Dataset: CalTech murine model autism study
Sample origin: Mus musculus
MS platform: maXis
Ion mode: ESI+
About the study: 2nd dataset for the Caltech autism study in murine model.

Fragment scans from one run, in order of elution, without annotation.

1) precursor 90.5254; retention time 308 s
77.998 [2839], 79.018 [1072], 79.990 [1136]
87.003 [10000], 87.035 [1072], 88.003 [947]

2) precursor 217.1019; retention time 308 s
77.005 [4704], 80.946 [4117], 82.977 [5488]
115.027 [6667], 129.996 [5099], 143.085 [6272]
143.953 [6470], 146.995 [2941], 165.142 [10000]
173.006 [5883], 174.949 [4314], 175.972 [3333]
176.015 [6080], 177.023 [6470], 185.035 [3725]
186.017 [4704], 192.967 [3922], 192.989 [4512]
195.022 [7254]

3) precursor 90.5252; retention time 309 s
77.993 [547], 79.017 [1262], 87.004 [10000]
87.049 [428]

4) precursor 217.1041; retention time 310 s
98.975 [1073], 111.015 [536], 113.980 [1122]
114.067 [1708], 115.963 [829], 139.994 [1317]
149.091 [1122], 172.171 [1122], 173.015 [1902]
173.983 [3025], 175.069 [1024], 176.022 [536]
205.988 [1951], 207.072 [1171], 217.106 [10000]

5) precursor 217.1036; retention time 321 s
84.958 [818], 98.974 [967], 99.982 [1190]
111.983 [781], 116.988 [483], 128.985 [1003]
133.927 [706], 137.019 [892], 142.953 [632]
155.967 [743], 158.944 [743], 163.003 [892]
167.998 [1078], 173.969 [930], 209.142 [706]
212.992 [520], 217.105 [10000]

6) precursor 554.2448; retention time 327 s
110.071 [226], 125.008 [203], 135.116 [146]
184.074 [296], 225.145 [141], 239.185 [141]
297.161 [155], 309.897 [141], 325.102 [159]
333.185 [141], 344.130 [243], 412.274 [181]
413.164 [177], 418.170 [340], 419.157 [186]
436.192 [274], 436.248 [199], 446.160 [195]
462.723 [155], 472.191 [155], 480.279 [283]
491.687 [186], 500.211 [553], 501.214 [172]
518.227 [592], 519.231 [464], 519.994 [141]
525.533 [146], 527.401 [230], 531.025 [217]
536.236 [1750], 537.242 [1013], 538.231 [522]
539.277 [155], 552.634 [164], 554.246 [10000]

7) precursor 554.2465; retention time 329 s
110.070 [1002], 122.025 [592], 145.102 [729]
147.999 [592], 182.087 [752], 185.108 [843]
201.105 [729], 219.116 [638], 222.114 [592]
246.023 [911], 290.028 [615], 299.177 [729]
314.996 [660], 327.085 [706], 337.202 [752]
408.180 [638], 409.263 [797], 422.223 [911]
426.154 [615], 436.195 [752], 492.026 [820]
497.691 [775], 505.328 [660], 511.024 [729]
518.237 [1276], 519.503 [684], 534.299 [660]
536.233 [2847], 536.263 [1526], 537.251 [684]
538.904 [729], 547.522 [865], 547.608 [684]
551.193 [775], 552.233 [4304], 554.250 [10000]

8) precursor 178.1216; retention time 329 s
119.046 [2369], 130.999 [2228], 139.035 [1659]
145.049 [1090], 154.001 [521], 160.040 [853]
166.061 [1754], 178.123 [10000]

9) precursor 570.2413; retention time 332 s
110.076 [594], 113.914 [766], 120.079 [766]
148.051 [575], 163.971 [1073], 179.046 [594]
184.080 [709], 199.114 [1130], 343.054 [594]
405.183 [766], 407.208 [709], 435.258 [728]
437.092 [651], 500.260 [651], 507.707 [613]
509.035 [690], 516.205 [1111], 520.247 [613]
521.533 [651], 524.243 [1149], 534.213 [1628]
534.803 [786], 536.215 [613], 536.268 [766]
542.238 [1053], 552.226 [1322], 552.329 [881]
554.281 [1552], 567.271 [651], 567.420 [1360]
567.572 [613], 568.331 [1245], 568.426 [843]
568.637 [1226], 568.721 [747], 570.240 [10000]

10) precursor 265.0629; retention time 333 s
133.063 [1770], 138.985 [459], 143.070 [885]
146.007 [557], 151.079 [820], 158.058 [721]
158.996 [1115], 161.068 [1213], 178.993 [1115]
189.983 [787], 191.021 [459], 191.065 [918]
192.048 [721], 200.136 [754], 203.019 [590]
212.094 [984], 219.060 [951], 220.067 [787]
237.073 [656], 248.165 [525], 253.097 [656]
253.178 [1639], 258.952 [721], 265.065 [10000]

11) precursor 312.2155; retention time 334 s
79.047 [583], 85.025 [2390], 86.028 [699]
122.101 [583], 140.003 [1021], 142.998 [933]
156.991 [554], 174.085 [437], 181.081 [1021]
183.091 [816], 192.849 [816], 211.088 [2507]
212.082 [671], 212.200 [787], 225.036 [437]
225.094 [816], 226.108 [583], 228.144 [496]
229.117 [525], 233.035 [496], 238.082 [1604]
239.035 [554], 239.078 [787], 240.089 [10000]
243.198 [437], 247.071 [437], 251.141 [1078]
253.141 [467], 254.103 [1545], 255.110 [6299]
268.102 [758], 295.122 [612], 297.118 [3062]
308.103 [816], 309.128 [758], 310.187 [758]

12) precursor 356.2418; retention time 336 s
84.077 [1038], 85.029 [1328], 99.987 [1287]
107.086 [1038], 110.067 [996], 111.072 [1204]
119.085 [1079], 128.067 [955], 135.115 [1702]
145.101 [1868], 153.129 [955], 163.148 [830]
171.111 [1121], 177.026 [872], 196.900 [1079]
209.087 [996], 215.096 [1743], 219.114 [1909]
236.903 [955], 237.082 [1079], 237.909 [830]
251.073 [1079], 258.046 [1038], 259.147 [1370]
269.018 [1162], 269.282 [830], 277.040 [1038]
303.080 [1660], 307.251 [1079], 308.061 [1162]
321.020 [1245], 335.071 [1245], 338.176 [830]
348.203 [1245], 354.667 [1245], 356.244 [10000]

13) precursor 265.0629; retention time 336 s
102.970 [935], 131.087 [894], 153.060 [1423]
157.963 [1179], 172.040 [975], 173.072 [1138]
175.037 [1097], 191.003 [1219], 191.061 [1910]
210.071 [1626], 211.036 [1097], 219.058 [3049]
222.099 [894], 224.081 [813], 225.106 [854]
229.218 [1464], 234.032 [813], 244.997 [975]
259.929 [854], 261.104 [975], 265.065 [10000]

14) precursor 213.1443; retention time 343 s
132.888 [912], 142.955 [676], 152.925 [1115]
167.066 [811], 174.996 [1588], 184.059 [1149]
185.012 [405], 191.974 [608], 195.113 [1115]
196.126 [811], 196.147 [507], 211.025 [912]
213.146 [10000]

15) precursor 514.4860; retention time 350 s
120.080 [10000], 129.099 [1993], 165.100 [2336]
170.100 [2028], 176.103 [2991], 186.087 [1787]
200.105 [2920], 209.102 [1683], 216.771 [1855]
221.130 [4707], 240.136 [3230], 249.123 [7803]
257.168 [1683], 277.135 [1478], 319.141 [1924]
327.843 [1443], 344.179 [1615], 369.200 [1649]
379.698 [2302], 380.208 [1478], 387.193 [1409]
403.929 [1581], 427.680 [1719], 455.736 [1581]
456.754 [1753], 461.259 [1547], 464.285 [1478]
465.128 [1547], 484.336 [1959], 489.036 [1719]
491.262 [3643], 500.252 [1959], 505.274 [1855]
507.283 [3813], 511.076 [1581]

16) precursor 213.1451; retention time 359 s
89.058 [554], 89.999 [579], 110.063 [881]
115.004 [655], 116.072 [781], 123.114 [353]
125.980 [983], 131.001 [479], 143.999 [806]
162.013 [479], 167.052 [479], 173.961 [605]
181.100 [504], 188.923 [403], 190.984 [554]
195.122 [1008], 203.045 [655], 213.143 [10000]

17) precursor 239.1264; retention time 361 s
89.053 [1487], 104.081 [1263], 105.031 [3384]
128.984 [669], 147.078 [632], 154.938 [558]
155.976 [1078], 158.997 [892], 163.074 [10000]
165.045 [520], 177.008 [930], 177.050 [892]
179.029 [781], 185.020 [1041], 195.010 [1041]
195.052 [855], 196.976 [409], 202.980 [743]
207.075 [1227], 211.964 [1190], 214.985 [743]
227.955 [595], 228.117 [1301], 228.992 [781]
229.819 [855], 239.126 [781]

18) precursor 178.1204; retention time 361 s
97.983 [1482], 105.031 [1436], 119.047 [3564]
120.052 [1666], 128.020 [1343], 129.055 [1157]
131.002 [2917], 148.001 [509], 155.024 [741]
161.059 [972], 166.056 [1666], 173.092 [833]
178.123 [10000]

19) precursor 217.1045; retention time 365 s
100.987 [597], 113.018 [634], 123.036 [1194]
131.001 [1119], 132.962 [1119], 133.927 [784]
193.022 [1194], 194.949 [1231], 217.103 [10000]

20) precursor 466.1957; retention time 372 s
145.057 [759], 169.118 [981], 197.069 [791]
197.122 [791], 201.101 [1108], 202.157 [759]
217.124 [1298], 225.101 [1393], 236.993 [981]
247.115 [854], 248.109 [918], 269.136 [1044]
270.103 [1013], 271.096 [886], 284.122 [1044]
289.205 [854], 291.115 [3101], 297.129 [854]
298.112 [759], 301.994 [1108], 314.209 [918]
331.123 [1234], 340.932 [791], 343.121 [1076]
346.159 [823], 350.069 [981], 355.124 [759]
378.142 [3069], 406.096 [1044], 406.174 [1298]
406.212 [949], 407.180 [1202], 407.672 [1234]
409.051 [854], 464.238 [823], 466.196 [10000]

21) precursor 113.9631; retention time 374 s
90.945 [3518], 113.962 [10000]

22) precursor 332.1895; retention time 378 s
79.052 [282], 86.005 [565], 93.067 [604]
104.046 [292], 109.101 [458], 127.057 [312]
132.012 [438], 136.936 [312], 151.057 [370]
154.122 [516], 159.846 [341], 165.076 [302]
167.030 [302], 169.064 [331], 172.128 [321]
212.109 [1812], 223.151 [282], 228.191 [312]
230.016 [428], 230.124 [672], 231.117 [302]
233.069 [331], 236.940 [273], 248.056 [282]
250.782 [380], 258.119 [759], 259.098 [750]
266.932 [292], 267.200 [321], 268.108 [263]
308.032 [282], 315.165 [370], 315.703 [263]
321.707 [516], 330.255 [321], 332.189 [10000]

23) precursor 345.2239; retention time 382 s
84.078 [322], 93.068 [309], 97.064 [360]
109.062 [296], 121.099 [463], 123.078 [283]
132.958 [348], 136.058 [283], 142.019 [257]
145.062 [270], 147.120 [360], 150.977 [296]
161.130 [309], 163.074 [438], 169.110 [360]
175.138 [309], 179.093 [270], 183.985 [412]
185.091 [257], 198.974 [322], 201.003 [373]
213.072 [309], 216.972 [386], 243.030 [425]
245.152 [283], 268.114 [296], 268.968 [348]
279.200 [334], 280.994 [579], 283.976 [373]
293.994 [540], 299.959 [270], 301.047 [386]
324.814 [348], 328.166 [399], 345.223 [10000]

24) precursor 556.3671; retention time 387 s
115.998 [1353], 165.064 [1353], 175.148 [1803]
175.957 [1598], 195.032 [1476], 199.142 [1639]
205.121 [1394], 211.160 [1311], 219.166 [1311]
224.095 [1353], 233.103 [1311], 240.126 [1476]
274.108 [2255], 280.216 [1394], 281.223 [1844]
329.078 [1394], 363.301 [3442], 364.309 [2377]
381.312 [2500], 382.284 [1311], 407.683 [1598]
413.287 [1311], 413.764 [1434], 447.247 [1926]
466.265 [1885], 477.277 [1639], 477.658 [1639]
484.325 [2295], 485.345 [2500], 493.988 [1516]
502.335 [1763], 538.364 [2050], 542.923 [1763]
553.290 [3564], 554.272 [2131], 556.372 [10000]

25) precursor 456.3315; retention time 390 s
83.082 [594], 85.027 [717], 94.073 [574]
109.101 [635], 133.086 [656], 155.108 [471]
157.093 [574], 161.057 [451], 162.109 [451]
210.044 [533], 241.197 [553], 254.002 [574]
265.014 [574], 291.922 [492], 303.276 [492]
317.721 [1066], 319.174 [451], 321.972 [594]
322.660 [820], 325.097 [553], 338.168 [656]
342.236 [430], 363.055 [615], 365.099 [1004]
370.103 [512], 379.146 [738], 399.201 [492]
415.099 [451], 416.483 [430], 416.958 [676]
419.088 [471], 420.061 [656], 438.517 [512]
439.333 [451], 444.996 [594], 456.328 [10000]

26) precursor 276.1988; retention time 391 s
97.100 [820], 107.067 [861], 109.097 [1229]
128.986 [1353], 129.090 [1271], 136.929 [901]
149.022 [533], 156.923 [779], 161.013 [942]
163.125 [1188], 163.150 [7007], 165.134 [984]
172.019 [697], 176.983 [1025], 181.152 [3196]
188.966 [901], 191.923 [901], 192.947 [738]
199.155 [901], 214.982 [492], 228.976 [901]
229.068 [942], 239.114 [901], 243.103 [1353]
246.137 [942], 259.174 [10000], 259.919 [779]
260.178 [5410], 261.164 [942], 262.128 [1476]
274.132 [984], 274.276 [1025], 276.203 [5493]

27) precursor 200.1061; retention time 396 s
80.947 [561], 92.054 [561], 98.975 [2032]
140.007 [771], 144.951 [491], 150.004 [724]
158.007 [467], 158.935 [677], 158.956 [631]
159.006 [1753], 159.959 [631], 160.011 [818]
161.094 [584], 167.080 [771], 173.132 [608]
174.958 [724], 175.985 [1028], 176.963 [818]
177.004 [981], 177.976 [537], 194.951 [444]
195.018 [608], 198.016 [701], 200.106 [10000]

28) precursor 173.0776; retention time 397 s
91.047 [1210], 113.962 [645], 115.950 [1210]
130.984 [1371], 131.915 [524], 132.001 [1331]
145.097 [887], 149.936 [1169], 149.994 [806]
153.990 [968], 173.076 [10000]

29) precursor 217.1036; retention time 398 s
98.972 [724], 126.028 [1207], 130.993 [828]
158.012 [1138], 158.993 [1138], 180.075 [793]
181.022 [862], 184.001 [1069], 187.021 [1035]
192.991 [931], 204.091 [966], 212.084 [793]
217.104 [10000]

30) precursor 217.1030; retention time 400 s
98.975 [2725], 130.065 [681], 135.065 [1003]
136.005 [645], 136.957 [466], 158.985 [1111]
175.015 [753], 177.001 [789], 192.998 [717]
195.028 [789], 195.966 [645], 200.028 [896]
217.103 [10000]

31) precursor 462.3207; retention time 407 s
79.054 [485], 85.026 [1080], 117.068 [623]
143.083 [374], 144.103 [402], 158.026 [319]
159.080 [305], 159.095 [332], 167.998 [305]
174.133 [374], 197.074 [319], 199.869 [526]
208.142 [623], 211.147 [416], 213.156 [457]
241.063 [319], 257.080 [346], 278.925 [360]
281.157 [416], 298.974 [623], 320.969 [319]
323.965 [457], 351.934 [332], 375.101 [402]
385.228 [443], 401.234 [679], 404.986 [499]
420.983 [526], 423.215 [471], 437.277 [457]
438.655 [388], 442.153 [402], 444.307 [665]
460.291 [637], 460.351 [554], 462.321 [10000]

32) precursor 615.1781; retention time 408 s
131.084 [386], 136.082 [426], 141.102 [453]
174.139 [399], 181.120 [519], 184.090 [519]
249.089 [359], 259.162 [439], 271.076 [453]
280.767 [439], 298.930 [399], 319.962 [453]
341.168 [506], 354.119 [373], 372.053 [413]
397.708 [466], 399.013 [413], 409.180 [453]
426.250 [533], 460.816 [399], 470.944 [453]
473.094 [426], 475.086 [413], 482.124 [533]
497.147 [2371], 497.208 [373], 511.153 [413]
523.171 [386], 531.046 [413], 537.167 [519]
556.171 [1918], 557.161 [573], 573.838 [466]
582.844 [559], 597.174 [413], 615.179 [10000]

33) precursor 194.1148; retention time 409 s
83.085 [925], 120.082 [651], 125.100 [891]
131.038 [822], 135.043 [2397], 150.013 [411]
162.968 [925], 163.059 [1267], 174.962 [1267]
192.016 [1061], 194.116 [10000]

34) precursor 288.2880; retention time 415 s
97.969 [1296], 106.090 [1260], 112.988 [704]
113.061 [1777], 121.092 [1074], 158.015 [1148]
161.020 [1000], 165.160 [1000], 198.990 [1111]
204.914 [741], 206.019 [630], 209.058 [889]
211.030 [926], 225.109 [963], 227.928 [1185]
229.057 [1111], 229.180 [778], 231.058 [630]
232.200 [1555], 232.949 [1000], 237.107 [1333]
240.011 [630], 243.083 [1148], 247.912 [1037]
249.966 [741], 250.127 [926], 261.091 [1185]
271.095 [1371], 271.225 [815], 272.157 [1260]
283.106 [1148], 284.953 [1296], 286.162 [815]
288.292 [10000]

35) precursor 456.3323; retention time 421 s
79.051 [438], 85.025 [465], 91.048 [397]
94.904 [410], 128.967 [397], 129.060 [342]
135.110 [903], 145.100 [356], 158.926 [342]
184.068 [342], 195.133 [465], 201.021 [342]
203.181 [424], 222.952 [356], 235.167 [383]
241.194 [465], 246.979 [410], 269.140 [356]
277.222 [1997], 281.925 [410], 295.176 [410]
296.212 [342], 308.180 [575], 332.175 [356]
342.977 [424], 353.121 [588], 361.236 [438]
371.269 [356], 374.968 [397], 379.255 [342]
381.682 [397], 397.077 [410], 415.071 [356]
420.137 [356], 454.345 [451], 456.332 [10000]

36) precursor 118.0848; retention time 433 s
76.930 [997], 93.942 [712], 98.973 [1168]
118.086 [10000]

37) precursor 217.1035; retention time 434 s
74.932 [1003], 111.116 [468], 114.967 [736]
126.915 [936], 128.979 [703], 129.122 [703]
131.004 [769], 133.926 [1271], 134.995 [1070]
139.999 [803], 146.095 [1171], 150.084 [769]
161.022 [1037], 163.008 [1237], 163.191 [1137]
172.954 [769], 174.952 [769], 175.979 [602]
176.963 [1505], 193.026 [1705], 193.971 [870]
217.102 [10000]

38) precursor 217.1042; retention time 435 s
130.995 [734], 133.928 [1284], 135.116 [734]
149.011 [489], 174.091 [642], 174.991 [887]
182.060 [1009], 185.049 [642], 198.146 [856]
199.087 [795], 217.101 [10000]

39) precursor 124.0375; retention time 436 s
80.047 [880], 111.003 [381], 124.038 [10000]

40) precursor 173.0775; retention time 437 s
114.053 [784], 129.089 [719], 130.056 [555]
131.929 [1111], 132.002 [850], 140.955 [980]
150.015 [1602], 152.937 [523], 154.949 [784]
167.947 [555], 173.077 [10000]
